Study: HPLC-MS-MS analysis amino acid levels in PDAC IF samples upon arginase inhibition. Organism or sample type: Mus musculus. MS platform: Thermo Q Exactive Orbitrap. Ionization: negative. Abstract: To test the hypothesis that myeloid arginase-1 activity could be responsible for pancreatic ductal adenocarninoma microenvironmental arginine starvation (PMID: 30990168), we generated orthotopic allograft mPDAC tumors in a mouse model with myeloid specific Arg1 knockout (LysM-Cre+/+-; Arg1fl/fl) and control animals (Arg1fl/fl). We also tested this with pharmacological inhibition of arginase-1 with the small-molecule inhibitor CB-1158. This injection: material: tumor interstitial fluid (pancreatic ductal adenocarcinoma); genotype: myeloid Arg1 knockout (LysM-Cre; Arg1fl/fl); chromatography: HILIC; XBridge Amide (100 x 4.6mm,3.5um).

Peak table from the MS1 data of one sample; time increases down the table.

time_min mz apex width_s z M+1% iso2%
6.65 172.0253 1.3e5 19 - - -
6.65 325.0778 1.1e5 13 - - -
6.65 177.0228 1.1e5 10 - - -
6.65 226.9038 8.0e4 16 - - -
6.65 156.0303 7.2e4 30 - - -
6.65 227.0347 5.7e4 18 - - -
6.65 154.0147 5.5e4 35 - - -
6.65 94.0298 4.8e4 22 - - -
6.65 247.0038 4.3e4 7 - - -
6.65 229.0052 4.2e4 10 - - -
6.65 218.0306 3.6e4 23 - - -
6.65 210.9746 3.4e4 20 - - -
6.65 368.9640 3.3e4 10 - - -
6.65 226.6410 2.6e4 7 - - -
6.67 190.0544 5.8e5 10 1 12 -
6.67 365.0367 4.5e5 12 1 13 -
6.67 83.0142 3.5e5 15 - - -
6.67 255.1603 1.3e5 12 - - -
6.67 229.0026 6.9e4 25 - - -
6.67 110.0247 6.5e4 56 - - -
6.67 210.9725 4.7e4 33 - - -
6.67 199.0123 4.4e4 25 - - -
6.67 209.3028 3.8e4 13 - - -
6.67 226.0231 3.6e4 7 - - -
6.67 105.9604 3.1e4 13 - - -
6.67 292.0312 2.9e4 9 - - -
6.69 123.9021 7.3e5 35 - - -
6.69 200.0202 3.0e5 18 - - -
6.69 114.9363 2.5e5 30 - - -
6.69 137.0246 1.5e5 19 - - -
6.69 122.0856 1.4e5 71 - - -
6.69 364.0706 1.4e5 10 - - -
6.69 158.1187 1.1e5 9 - - -
6.69 382.0817 9.8e4 10 - - -
6.69 255.0123 7.0e4 15 - - -
6.69 370.0575 7.0e4 13 - - -
6.69 352.9452 4.0e4 30 - - -
6.69 216.0149 3.9e4 17 - - -
6.69 143.1781 3.8e4 13 - - -
6.69 173.0455 3.3e4 25 - - -
6.69 226.6357 3.3e4 9 - - -
6.72 181.0508 3.8e5 12 1 12 -
6.72 102.0196 3.2e5 17 - - -
6.72 364.0526 2.5e5 12 1 11 49
6.72 125.9001 2.3e5 25 - - -
6.72 175.0248 1.6e5 14 - - -
6.72 251.0410 1.4e5 15 - - -
6.72 196.9859 1.3e5 15 - - -
6.72 235.9968 1.2e5 13 - - -
6.72 270.9862 1.2e5 12 - - -
6.72 355.0674 1.2e5 10 - - -
6.72 373.0780 1.1e5 9 - - -
6.72 116.9345 9.8e4 32 - - -
6.72 130.0147 9.2e4 26 - - -
6.72 156.9836 8.2e4 13 - - -
6.72 382.0633 8.1e4 10 - - -
6.72 234.9758 8.1e4 56 - - -
6.72 250.0568 7.2e4 15 - - -
6.72 181.0119 6.6e4 13 - - -
6.72 352.0472 5.7e4 22 - - -
6.72 193.0718 5.0e4 22 - - -
6.72 92.0477 4.8e4 84 - - -
6.72 237.9937 4.8e4 10 - - -
6.72 143.0454 4.6e4 28 - - -
6.72 148.0438 4.3e4 28 - - -
6.72 159.9924 4.3e4 39 - - -
6.72 235.9736 4.1e4 49 - - -
6.72 172.9414 4.1e4 12 - - -
6.72 118.0147 4.0e4 13 - - -
6.72 383.0024 3.9e4 10 - - -
6.72 209.0694 3.8e4 22 - - -
6.72 174.9925 2.8e4 10 - - -
6.72 384.0501 2.6e4 6 - - -
6.74 281.0514 2.2e5 17 1 13 -
6.74 177.0405 2.1e5 23 - - -
6.74 176.0388 1.7e5 13 - - -
6.74 204.1005 1.3e5 9 - - -
6.74 348.0399 1.2e5 23 - - -
6.74 253.0313 1.1e5 16 - - -
6.74 305.0128 4.9e4 10 - - -
6.74 102.0560 4.7e4 87 - - -
6.74 173.0716 4.1e4 23 - - -
6.74 368.0661 3.8e4 9 - - -
6.74 236.9711 3.4e4 32 - - -
6.74 210.9933 3.3e4 26 - - -
6.74 277.1808 2.9e4 13 - - -
6.74 112.0041 2.8e4 22 - - -
6.74 321.0829 2.7e4 12 - - -
6.74 97.0293 2.6e4 7 - - -
6.77 254.0154 7.1e5 23 1 7 -
6.77 236.0047 6.9e5 22 1 9 -
6.77 151.0612 4.8e5 12 - - -
6.77 263.0406 3.0e5 16 1 12 -
6.77 309.0828 2.2e5 22 - - -
6.77 201.1132 1.0e5 9 - - -
6.77 141.0223 9.7e4 12 - - -
6.77 203.0231 6.3e4 17 - - -
6.77 89.0019 5.5e4 40 - - -
6.77 122.0248 5.5e4 99 - - -
6.77 140.9715 5.3e4 13 - - -
